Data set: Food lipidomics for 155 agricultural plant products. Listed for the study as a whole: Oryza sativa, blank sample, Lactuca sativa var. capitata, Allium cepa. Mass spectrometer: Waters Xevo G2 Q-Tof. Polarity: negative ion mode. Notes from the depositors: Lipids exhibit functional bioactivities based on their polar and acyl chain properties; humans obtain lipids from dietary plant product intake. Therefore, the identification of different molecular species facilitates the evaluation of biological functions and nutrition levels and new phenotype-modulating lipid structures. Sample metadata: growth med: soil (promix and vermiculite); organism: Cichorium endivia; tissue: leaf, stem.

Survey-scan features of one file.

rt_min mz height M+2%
4.63 882.563 4.0e2 -
4.63 859.612 2.4e2 -
4.63 713.519 2.2e2 -
4.63 1005.514 1.6e2 -
4.64 142.885 2.7e2 -
4.64 1528.134 1.9e2 -
4.64 683.467 1.8e2 -
4.64 1028.518 1.6e2 -
4.64 822.562 4.8e2 -
4.64 123.056 2.2e2 -
4.65 883.545 2.1e2 -
4.66 820.566 6.9e2 -
4.66 847.590 4.8e2 -
4.66 794.541 4.0e2 -
4.66 898.582 2.4e2 -
4.66 812.549 1.9e2 -
4.66 322.718 1.6e2 -
4.67 671.474 6.7e2 -
4.67 695.474 6.3e2 -
4.67 685.487 5.1e2 -
4.67 792.546 4.8e2 -
4.67 714.501 2.7e2 -
4.67 571.502 2.4e2 -
4.67 1004.501 1.6e2 -
4.68 693.457 5.3e2 -
4.68 122.034 1.6e2 -
4.68 109.042 6.8e2 -
4.68 158.975 6.0e2 -
4.68 991.657 5.4e2 -
4.68 800.551 5.1e2 -
4.68 814.552 4.5e2 -
4.68 822.546 3.1e2 -
4.70 662.535 4.2e2 -
4.70 195.813 4.0e2 -
4.72 1275.878 5.3e2 -
4.72 1273.893 3.9e2 -
4.72 1026.558 3.6e2 -
4.72 1029.526 2.4e2 -
4.72 1095.372 2.2e2 -
4.72 1008.523 2.0e2 -
